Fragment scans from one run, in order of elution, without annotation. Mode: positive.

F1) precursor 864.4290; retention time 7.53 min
112.039 3
123.042 2
123.080 2
126.055 59
144.065 9
153.066 7
162.076 27
177.066 5
195.076 13
213.087 16
255.097 3
273.108 31
274.111 2
283.019 2
377.271 2
378.279 13
379.283 3
410.251 100
411.255 14
436.266 2

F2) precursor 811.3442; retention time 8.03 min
127.086 2
145.097 2
367.295 3
399.051 51
400.054 5
401.067 2
427.046 13
445.057 100
446.059 10
666.270 2
811.345 31

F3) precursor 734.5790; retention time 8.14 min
109.101 8
111.117 4
123.080 2
123.117 4
135.117 2
137.132 4
239.237 5
251.237 3
325.274 3
579.498 35
579.534 3
580.501 9
592.539 3
593.550 100
594.554 27

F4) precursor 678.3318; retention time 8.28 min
337.023 2
393.086 4
469.118 3
525.180 31
526.183 5
581.243 100
582.246 18
637.305 24
638.309 6

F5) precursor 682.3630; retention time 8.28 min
123.042 5
181.084 6
193.084 3
195.099 4
197.078 3
237.110 3
255.120 4
295.150 3
323.147 3
393.085 3
525.180 18
526.183 5
528.189 5
581.196 3
581.243 100
582.245 14
583.250 11
584.252 22
585.253 10
637.305 53
638.310 12
640.314 7

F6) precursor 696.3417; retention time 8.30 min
393.087 3
469.117 2
525.180 22
526.183 2
554.487 5
555.489 2
581.243 100
582.246 18
637.305 38
638.308 8

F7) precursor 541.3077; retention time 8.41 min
123.042 3
162.022 5
198.091 2
210.091 31
211.095 3
378.279 100
379.283 18
410.252 3

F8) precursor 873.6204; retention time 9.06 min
315.156 4
441.266 2
441.297 87
441.329 2
442.300 12
455.280 2
455.313 100
455.346 2
456.316 13
482.324 5
496.340 5
775.661 2

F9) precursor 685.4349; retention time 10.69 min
120.966 6
123.042 20
124.098 3
124.159 4
137.057 9
164.008 16
181.083 8
195.099 6
197.078 7
209.079 6
237.110 5
253.104 4
267.120 5
298.974 3
311.147 4
381.188 4
467.329 3
523.469 7
545.452 12
685.434 100

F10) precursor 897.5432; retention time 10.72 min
268.980 2
286.990 100
287.994 4
305.001 5
328.017 4
437.204 2
599.256 2
897.544 43

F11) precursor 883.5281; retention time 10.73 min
268.980 3
286.990 100
287.994 3
305.001 5
328.017 4
437.204 3
883.528 44

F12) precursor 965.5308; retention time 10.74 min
226.952 4
286.990 85
287.994 2
305.001 3
308.972 10
328.017 4
883.528 4
896.534 4
897.544 100
898.547 25
943.646 20
943.981 12

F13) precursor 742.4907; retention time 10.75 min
120.966 31
123.042 6
145.998 4
158.964 4
164.008 66
226.952 14
240.967 5
331.260 25
427.222 17
441.238 4
579.497 17
579.535 22
580.538 5
600.504 4
601.479 55
601.518 24
602.482 13
602.522 5
619.488 7
699.455 100
700.459 22
742.495 22

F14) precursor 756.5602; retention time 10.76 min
120.966 42
145.998 3
164.008 100
205.035 3
226.952 10
331.261 3
345.276 5
415.222 5
441.238 4
457.270 2
593.514 2
593.551 49
594.555 12
601.480 4
615.495 6
615.534 55
616.538 16
699.456 9
713.473 17
713.518 9
714.478 6
756.556 5

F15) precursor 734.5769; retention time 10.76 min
109.101 6
111.117 4
123.117 5
137.132 2
226.951 4
239.237 4
579.499 5
593.513 14
593.552 100
594.516 4
594.555 23

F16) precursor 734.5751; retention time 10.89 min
109.101 7
111.117 3
123.117 4
137.133 3
151.148 2
239.237 5
579.499 5
593.514 12
593.552 100
594.555 23

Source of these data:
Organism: Streptomyces sp.
Instrument: Q Exactive
Sample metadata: time: 14 days; material: culture extract; medium: ISP-2 agar; extract: methanol; method: C18 reversed phase, positive mode DDA, Q Exactive
Dataset: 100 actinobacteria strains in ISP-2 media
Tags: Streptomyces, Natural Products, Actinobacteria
